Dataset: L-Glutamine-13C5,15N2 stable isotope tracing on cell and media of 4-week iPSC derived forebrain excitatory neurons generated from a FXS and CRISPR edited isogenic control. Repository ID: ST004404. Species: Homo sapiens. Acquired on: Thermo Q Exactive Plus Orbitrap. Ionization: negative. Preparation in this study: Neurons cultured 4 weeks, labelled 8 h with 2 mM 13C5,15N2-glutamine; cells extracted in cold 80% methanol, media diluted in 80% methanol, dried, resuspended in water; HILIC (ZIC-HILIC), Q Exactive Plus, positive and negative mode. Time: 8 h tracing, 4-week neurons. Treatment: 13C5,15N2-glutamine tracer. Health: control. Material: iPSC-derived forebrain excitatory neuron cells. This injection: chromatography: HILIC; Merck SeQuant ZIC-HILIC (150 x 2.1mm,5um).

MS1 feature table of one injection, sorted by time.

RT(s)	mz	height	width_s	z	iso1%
717	242.105	3.1e5	23	-	-
717	207.088	3.0e5	20	-	-
717	189.041	2.8e5	20	-	-
717	246.100	2.7e5	17	-	-
717	253.085	2.7e5	6	-	-
717	227.105	2.4e5	4	-	-
717	220.084	2.4e5	17	-	-
717	192.077	2.4e5	20	-	-
717	258.100	2.3e5	14	-	-
717	174.041	2.2e5	19	-	-
717	164.065	2.1e5	20	-	-
717	186.041	2.1e5	20	-	-
717	215.057	2.1e5	20	-	-
717	215.068	2.0e5	19	-	-
717	217.084	2.0e5	19	-	-
717	164.057	2.0e5	20	-	-
717	201.089	2.0e5	47	-	-
717	271.095	1.9e5	17	-	-
717	222.078	1.9e5	4	-	-
717	281.116	1.9e5	4	-	-
717	174.030	1.8e5	19	-	-
717	145.040	1.8e5	17	-	-
717	201.041	1.8e5	17	-	-
717	285.111	1.7e5	4	-	-
717	160.070	1.7e5	46	-	-
717	204.077	1.6e5	17	-	-
717	141.020	1.6e5	20	-	-
717	294.111	1.6e5	4	-	-
717	254.105	1.6e5	17	-	-
717	238.073	1.6e5	18	-	-
717	170.072	1.6e5	20	-	-
717	192.041	1.5e5	19	-	-
717	152.082	1.5e5	49	-	-
717	226.110	1.5e5	4	-	-
717	280.096	1.5e5	4	-	-
717	248.079	1.5e5	5	-	-
717	84.027	1.5e5	10	-	-
717	262.095	1.4e5	5	-	-
717	265.085	1.3e5	4	-	-
717	129.045	1.3e5	17	-	-
717	276.101	1.1e5	7	-	-
717	163.070	1.1e5	7	-	-
717	245.116	1.1e5	7	-	-
717	261.111	1.1e5	4	-	-
717	298.106	1.1e5	6	-	-
717	297.111	1.1e5	6	-	-
717	158.126	1.1e5	171	-	-
717	308.127	1.0e5	14	-	-
717	175.098	1.0e5	6	-	-
717	203.068	1.0e5	13	-	-
717	228.053	1.0e5	3	-	-
717	215.105	1.0e5	6	-	-
717	254.080	9.8e4	4	-	-
717	274.095	9.8e4	3	-	-
717	245.105	9.7e4	4	-	-
717	242.080	9.7e4	4	-	-
717	260.079	9.7e4	20	-	-
717	198.042	9.6e4	7	-	-
717	179.093	9.5e4	10	-	-
717	140.034	9.4e4	14	-	-
717	235.074	9.4e4	24	-	-
717	247.084	9.4e4	6	-	-
717	265.121	9.0e4	4	-	-
717	199.081	8.9e4	7	-	-
717	306.111	8.8e4	6	-	-
717	300.122	8.8e4	4	-	-
717	85.039	8.6e4	7	-	-
717	239.105	2.7e5	17	1	4
717	269.080	1.1e5	6	-	-
717	250.085	1.1e5	6	-	-
718	143.035	3.6e5	20	-	-
718	149.082	1.8e5	20	-	-
718	109.003	1.6e5	6	-	-
718	76.987	1.5e5	7	-	-
718	110.071	1.1e5	26	-	-
718	139.061	1.1e5	20	-	-
718	134.054	1.0e5	7	-	-
718	248.115	8.9e4	6	-	-
720	213.186	1.3e5	12	-	-
720	80.010	8.9e4	6	-	-
721	180.957	2.2e5	90	-	-
721	154.086	1.0e5	12	-	-
724	117.020	5.5e5	7	-	-
724	122.966	1.6e5	119	-	-
724	212.075	1.5e5	171	-	-
726	210.078	6.3e5	20	-	-
726	178.061	6.3e5	20	-	-
726	120.019	6.2e5	20	-	-
726	225.089	5.7e5	13	-	-
726	183.067	5.5e5	20	-	-
726	200.057	4.9e5	20	-	-
726	199.062	4.7e5	20	-	-
726	133.059	4.7e5	20	-	-
726	89.013	4.7e5	47	-	-
726	176.046	4.4e5	49	-	-
726	160.062	4.4e5	20	-	-
726	203.057	4.4e5	20	-	-
726	211.073	4.2e5	20	-	-
726	174.078	4.2e5	20	-	-
726	155.035	4.1e5	20	-	-
726	142.040	4.1e5	20	-	-
726	164.082	4.1e5	20	-	-
726	146.054	4.0e5	22	-	-
726	255.100	3.8e5	17	-	-
726	199.073	3.5e5	24	-	-
726	185.046	3.4e5	20	-	-
726	182.047	3.0e5	20	-	-
726	219.088	2.9e5	49	-	-
726	267.100	2.8e5	17	-	-
726	170.046	2.7e5	20	-	-
726	132.039	2.6e5	20	-	-
726	218.104	2.6e5	20	-	-
726	149.054	2.3e5	49	-	-
726	197.083	2.3e5	12	-	-
726	153.066	2.2e5	46	-	-
726	282.111	2.2e5	7	-	-
726	119.035	2.2e5	20	-	-
726	252.100	2.1e5	7	-	-
726	172.070	2.0e5	20	-	-
726	229.073	2.0e5	7	-	-
726	163.051	1.9e5	20	-	-
726	206.068	1.9e5	19	-	-
726	136.014	1.9e5	19	-	-
726	197.058	1.9e5	20	-	-
726	181.051	1.8e5	19	-	-
726	135.038	1.8e5	20	-	-
726	227.068	1.8e5	23	-	-
726	188.082	1.7e5	19	-	-
726	108.032	1.7e5	20	-	-
726	165.066	1.6e5	26	-	-
726	107.060	1.6e5	24	-	-
726	195.067	1.6e5	14	-	-
726	264.101	1.6e5	10	-	-
726	134.054	1.6e5	10	-	-
726	176.065	1.6e5	19	-	-
726	268.096	1.6e5	7	-	-
726	257.079	1.6e5	10	-	-
726	270.111	1.6e5	9	-	-
726	266.116	1.6e5	14	-	-
726	131.043	1.5e5	20	-	-
726	190.081	1.5e5	14	-	-
726	121.059	1.5e5	20	-	-
726	207.052	1.4e5	17	-	-
726	273.111	1.4e5	24	-	-
726	211.062	1.4e5	17	-	-
726	192.088	1.4e5	46	-	-
726	244.120	1.4e5	11	-	-
726	227.094	1.3e5	14	-	-
726	233.068	1.3e5	8	-	-
726	253.121	1.2e5	6	-	-
726	197.046	1.2e5	13	-	-
726	243.089	1.1e5	6	-	-
726	250.085	1.1e5	7	-	-
726	279.100	1.1e5	10	-	-
726	215.105	1.1e5	7	-	-
726	224.058	1.1e5	5	-	-
726	156.031	1.1e5	7	-	-
726	287.127	9.6e4	7	-	-
726	236.079	9.4e4	10	-	-
726	229.109	9.1e4	4	-	-
728	94.003	6.0e5	17	-	-
728	97.003	2.5e5	20	-	-
728	85.039	1.0e5	7	-	-
730	117.020	6.2e5	7	-	-
730	140.046	4.9e5	19	-	-
730	161.082	4.9e5	20	-	-
730	177.041	4.4e5	20	-	-
730	135.019	4.2e5	20	-	-
730	162.078	4.0e5	20	-	-
730	151.062	3.9e5	20	-	-
730	176.057	3.7e5	19	-	-
730	76.003	3.5e5	17	-	-
730	118.004	3.1e5	20	-	-
730	148.062	2.8e5	83	-	-
730	115.014	2.4e5	19	-	-
730	141.030	2.3e5	20	-	-
730	168.041	2.1e5	20	-	-
730	194.057	2.1e5	19	-	-
730	180.041	2.0e5	19	-	-
730	84.019	2.0e5	19	-	-
730	123.038	1.8e5	20	-	-
730	188.046	1.8e5	20	-	-
730	167.045	1.7e5	20	-	-
730	216.052	1.7e5	19	-	-
730	121.003	1.4e5	20	-	-
730	127.014	1.3e5	10	-	-
730	123.066	1.3e5	19	-	-
730	168.077	1.3e5	20	-	-
730	203.076	1.1e5	12	-	-
730	156.041	1.0e5	12	-	-
730	196.072	9.6e4	10	-	-
731	228.089	6.9e5	17	-	-
731	158.035	5.4e5	20	-	-
731	158.071	4.2e5	47	-	-
731	243.100	4.0e5	20	-	-
731	180.077	3.4e5	49	-	-
731	115.029	3.3e5	24	-	-
731	240.089	3.3e5	19	-	-
731	117.045	3.1e5	20	-	-
731	230.068	3.1e5	10	-	-
731	144.019	2.7e5	20	-	-
731	215.093	2.7e5	24	-	-
731	223.074	2.4e5	3	-	-
731	186.067	2.3e5	22	-	-
731	221.068	2.0e5	6	-	-
731	149.071	1.9e5	19	-	-
731	137.071	1.9e5	47	-	-
731	208.062	1.6e5	17	-	-
731	122.054	1.6e5	16	-	-
731	189.089	1.5e5	19	-	-
731	209.068	1.5e5	19	-	-
731	256.095	1.5e5	4	-	-
731	231.100	1.4e5	18	-	-
731	278.116	1.4e5	4	-	-
731	235.084	1.4e5	4	-	-
731	233.104	1.3e5	4	-	-
731	188.065	1.3e5	20	-	-
731	202.062	1.3e5	29	-	-
731	99.008	1.2e5	7	-	-
731	175.025	1.2e5	9	-	-
731	179.093	1.2e5	6	-	-
731	226.085	1.2e5	17	-	-
731	124.059	1.2e5	7	-	-
731	299.127	1.1e5	4	-	-
731	101.034	1.1e5	12	-	-
731	240.100	1.1e5	7	-	-
731	272.116	1.1e5	4	-	-
731	217.109	1.0e5	12	-	-
731	125.023	1.0e5	43	-	-
731	223.083	1.0e5	19	-	-
731	225.078	9.9e4	4	-	-
731	284.127	9.6e4	4	-	-
731	256.121	9.4e4	4	-	-
731	276.101	9.0e4	4	-	-
731	261.111	8.7e4	4	-	-
731	148.087	8.7e4	6	-	-
731	286.106	8.6e4	4	-	-
734	249.146	3.2e5	16	-	-
736	211.106	2.3e5	19	-	-
736	171.113	1.1e5	14	-	-
737	117.020	3.6e5	6	-	-
737	159.113	2.3e5	22	-	-
737	285.123	1.2e5	27	-	-
737	119.035	9.8e4	6	-	-
741	91.039	2.7e5	410	-	-
744	94.003	5.1e5	23	-	-
744	124.014	1.5e5	19	-	-
744	238.085	1.3e5	7	-	-
744	72.992	1.2e5	27	-	-
744	129.029	1.2e5	11	-	-
744	122.054	9.7e4	7	-	-
746	117.020	5.5e5	20	-	-
746	104.024	2.7e5	26	-	-
746	174.030	1.3e5	20	-	-
746	165.018	1.2e5	13	-	-
746	132.031	1.1e5	13	-	-
746	199.098	9.8e4	29	-	-
746	143.045	9.4e4	22	-	-
746	156.031	9.2e4	7	-	-
746	162.041	9.1e4	7	-	-
747	395.251	2.7e5	16	1	25
747	133.013	1.5e5	115	-	-
747	298.106	1.1e5	13	-	-
747	158.126	9.9e4	37	-	-
747	209.009	9.6e4	17	-	-
747	206.057	9.3e4	11	-	-
749	212.075	1.3e5	130	-	-
749	221.154	1.3e5	62	-	-
749	103.029	1.0e5	13	-	-
749	124.059	9.8e4	7	-	-
750	119.035	2.0e5	20	-	-
750	109.003	1.8e5	19	-	-
750	128.932	1.6e5	280	-	-
750	140.034	1.2e5	9	-	-
750	112.003	1.0e5	45	-	-
750	179.093	1.0e5	13	-	-
750	204.077	1.0e5	11	-	-
750	93.027	9.9e4	20	-	-
751	154.061	6.6e5	89	-	-
751	76.003	3.1e5	23	-	-
751	195.051	1.4e5	88	-	-
751	294.179	1.2e5	102	-	-
751	214.109	1.1e5	16	-	-
751	192.041	1.0e5	22	-	-
751	128.071	9.5e4	16	-	-
751	196.072	8.7e4	10	-	-
753	185.090	4.2e5	20	-	-
753	237.124	3.9e5	154	-	-
753	203.088	2.5e5	27	-	-
753	170.996	1.8e5	277	-	-
753	151.117	1.3e5	16	-	-
753	154.086	1.1e5	24	-	-
753	265.057	1.1e5	17	-	-
753	118.050	9.5e4	19	-	-
753	152.072	9.4e4	33	-	-
753	197.046	9.1e4	9	-	-
753	325.162	9.1e4	14	-	-
753	411.199	8.6e4	20	-	-
754	169.097	3.2e5	76	-	-
754	83.013	1.3e5	45	-	-
754	331.184	1.3e5	14	1	13
754	191.019	1.1e5	37	-	-
754	190.081	1.1e5	43	-	-
754	146.094	1.0e5	9	-	-
754	158.081	9.9e4	37	-	-
754	236.105	8.7e4	45	-	-
755	291.055	1.8e5	18	-	-
756	319.064	4.6e5	17	1	11
756	321.167	1.3e5	13	-	-
756	122.054	1.0e5	11	-	-
756	96.019	9.8e4	10	-	-
757	178.073	1.8e5	53	-	-
757	140.034	1.1e5	20	-	-
757	139.061	1.1e5	23	-	-
757	204.077	1.1e5	6	-	-
757	101.034	1.0e5	22	-	-
757	178.081	9.8e4	6	-	-
757	129.045	9.6e4	27	-	-
757	148.014	9.1e4	6	-	-
757	211.062	9.1e4	7	-	-
757	247.095	8.7e4	7	-	-
757	84.044	8.6e4	9	-	-
759	243.081	1.6e5	24	-	-
759	80.010	8.8e4	13	-	-
763	126.055	3.9e5	36	-	-
764	195.905	1.8e5	23	-	-
766	117.928	1.5e5	19	-	-
766	106.048	1.3e5	13	-	-
766	189.089	9.4e4	14	-	-
767	272.884	1.3e5	15	-	-
767	121.003	1.2e5	22	-	-
769	228.932	1.1e5	16	-	-
769	140.965	9.1e4	14	-	-
770	99.055	8.6e4	9	-	-
772	117.020	6.2e5	23	-	-
772	147.030	6.2e5	35	-	-
772	226.073	4.1e5	16	-	-
772	162.030	4.0e5	16	-	-
772	241.084	3.9e5	16	-	-
772	212.057	3.4e5	14	-	-
772	147.055	3.1e5	47	-	-
772	188.094	2.9e5	60	-	-
772	230.068	2.9e5	16	-	-
772	146.046	2.7e5	24	-	-
772	220.084	2.7e5	15	-	-
772	239.105	2.5e5	33	-	-
772	246.100	2.5e5	6	-	-
772	269.116	2.5e5	9	-	-
772	224.094	2.4e5	16	-	-
772	257.116	2.4e5	10	-	-
772	231.089	2.3e5	9	-	-
772	182.056	2.2e5	39	-	-
772	259.095	2.1e5	3	-	-
772	119.035	2.1e5	24	-	-
772	258.100	2.1e5	16	-	-
772	188.046	2.1e5	23	-	-
772	187.073	2.1e5	30	-	-
772	252.100	2.0e5	4	-	-
772	251.105	1.9e5	9	-	-
772	145.040	1.9e5	12	-	-
772	227.069	1.9e5	13	-	-
772	181.051	1.8e5	23	-	-
772	239.069	1.8e5	4	-	-
772	109.003	1.7e5	17	-	-
772	281.116	1.7e5	3	-	-
772	249.090	1.7e5	3	-	-
772	234.100	1.7e5	23	-	-
772	204.052	1.7e5	24	-	-
772	256.084	1.7e5	3	-	-
772	242.068	1.6e5	4	-	-
772	141.020	1.6e5	9	-	-
772	222.078	1.6e5	3	-	-
772	296.127	1.6e5	3	-	-
772	160.070	1.5e5	40	-	-
772	92.013	1.5e5	17	-	-
772	264.101	1.5e5	5	-	-
772	270.111	1.5e5	7	-	-
772	216.052	1.5e5	35	-	-
772	186.042	1.5e5	65	-	-
772	209.068	1.5e5	22	-	-
772	238.073	1.4e5	16	-	-
772	174.030	1.4e5	40	-	-
772	202.062	1.4e5	19	-	-
772	204.077	1.4e5	24	-	-
772	171.031	1.4e5	32	-	-
772	187.081	1.4e5	85	-	-
772	245.079	1.4e5	13	-	-
772	170.072	1.4e5	16	-	-
772	208.062	1.4e5	26	-	-
772	227.094	1.3e5	4	-	-
772	211.062	1.3e5	10	-	-
772	176.065	1.3e5	36	-	-
772	192.041	1.3e5	16	-	-
772	122.054	1.3e5	12	-	-
772	252.089	1.3e5	3	-	-
772	260.116	1.2e5	7	-	-
772	265.085	1.2e5	4	-	-
772	233.068	1.2e5	6	-	-
772	225.078	1.2e5	4	-	-
772	283.095	1.2e5	40	-	-
